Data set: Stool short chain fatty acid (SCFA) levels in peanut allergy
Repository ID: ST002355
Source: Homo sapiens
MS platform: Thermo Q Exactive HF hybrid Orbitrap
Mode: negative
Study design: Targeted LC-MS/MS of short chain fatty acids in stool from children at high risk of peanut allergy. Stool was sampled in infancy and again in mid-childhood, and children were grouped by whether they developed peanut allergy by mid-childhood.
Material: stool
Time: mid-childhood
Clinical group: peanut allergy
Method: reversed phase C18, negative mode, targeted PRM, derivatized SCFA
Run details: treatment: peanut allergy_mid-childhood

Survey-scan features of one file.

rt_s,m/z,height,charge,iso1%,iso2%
423,161.0348,2.2e4,-,-,-
423,330.1322,2.2e4,-,-,-
423,205.8668,2.1e4,-,-,-
423,176.9596,2.1e4,-,-,-
423,251.9952,2.0e4,-,-,-
423,298.1207,1.9e4,-,-,-
423,173.0228,1.7e4,-,-,-
423,439.1612,1.7e4,-,-,-
423,215.0336,1.4e4,-,-,-
423,339.9660,4.2e4,-,-,-
423,259.0011,2.9e4,-,-,-
423,347.9980,2.5e4,-,-,-
423,320.0237,2.3e4,-,-,-
423,187.9412,2.2e4,-,-,-
423,305.0007,1.7e4,-,-,-
424,359.0349,2.8e4,-,-,-
424,482.1280,2.7e4,-,-,-
424,250.0779,2.6e4,-,-,-
424,463.1930,2.1e4,-,-,-
424,245.1303,2.1e4,-,-,-
424,228.9633,2.0e4,-,-,-
424,227.9665,2.0e4,-,-,-
424,289.9369,1.9e4,-,-,-
424,154.8976,1.9e4,-,-,-
424,194.9269,1.6e4,-,-,-
424,384.9359,1.4e4,-,-,-
424,243.9468,1.4e4,-,-,-
424,311.9928,3.8e4,-,-,-
424,198.1122,3.3e4,-,-,-
424,204.9343,2.8e4,-,-,-
424,327.0971,2.6e4,-,-,-
424,268.8797,2.2e4,-,-,-
424,156.9149,2.0e4,-,-,-
424,299.0899,1.8e4,-,-,-
424,191.9308,1.5e4,-,-,-
424,229.0987,1.3e4,-,-,-
424,174.9146,1.3e4,-,-,-
424,215.1042,3.7e4,-,-,-
424,244.9853,2.8e4,-,-,-
424,275.8797,2.4e4,-,-,-
424,199.0468,1.6e4,-,-,-
424,160.8919,1.2e4,-,-,-
425,182.9209,3.5e4,-,-,-
425,198.1166,2.0e4,-,-,-
425,197.0575,1.8e4,-,-,-
425,187.0386,1.6e4,-,-,-
425,209.9350,1.3e4,-,-,-
425,205.1092,1.2e4,-,-,-
425,226.0833,3.1e4,-,-,-
425,205.0840,3.0e4,-,-,-
425,306.1111,2.1e4,-,-,-
425,234.9116,1.9e4,-,-,-
425,313.1058,1.9e4,-,-,-
425,183.0881,1.8e4,-,-,-
425,268.0842,1.8e4,-,-,-
425,248.8870,1.8e4,-,-,-
425,342.1322,1.7e4,-,-,-
425,254.0792,1.7e4,-,-,-
425,286.0948,1.6e4,-,-,-
425,266.8827,1.6e4,-,-,-
425,163.9405,1.6e4,-,-,-
426,219.0520,3.3e4,-,-,-
426,254.1047,3.1e4,-,-,-
426,180.0601,2.4e4,-,-,-
426,302.1009,2.2e4,-,-,-
426,305.1007,2.1e4,-,-,-
426,297.1218,1.8e4,-,-,-
426,327.1326,1.7e4,-,-,-
426,173.0655,1.7e4,-,-,-
426,202.1093,1.6e4,-,-,-
426,273.0171,1.5e4,-,-,-
426,167.0647,1.4e4,-,-,-
426,306.9193,1.9e4,-,-,-
426,246.0465,1.8e4,-,-,-
426,220.1466,1.4e4,-,-,-
426,182.9210,3.4e4,-,-,-
426,204.9425,1.3e4,-,-,-
426,208.9341,3.3e4,-,-,-
426,227.7933,1.6e4,-,-,-
426,241.8919,1.4e4,-,-,-
426,174.9962,1.1e4,-,-,-
427,209.9266,1.3e4,-,-,-
427,265.8900,1.8e4,-,-,-
427,190.0140,1.5e4,-,-,-
427,248.8999,1.8e4,-,-,-
427,203.8686,1.7e4,-,-,-
427,304.1166,1.5e4,-,-,-
427,308.1001,1.2e4,-,-,-
428,199.8990,2.8e4,-,-,-
428,213.1604,1.8e4,-,-,-
428,191.9309,1.6e4,-,-,-
428,328.9040,1.4e4,-,-,-
428,309.8702,1.4e4,-,-,-
428,266.8827,1.3e4,-,-,-
428,246.9420,1.1e4,-,-,-
428,232.9444,1.4e4,-,-,-
428,189.9233,1.4e4,-,-,-
428,174.9141,1.2e4,-,-,-
429,229.9370,1.2e4,-,-,-
429,184.0511,1.3e4,-,-,-
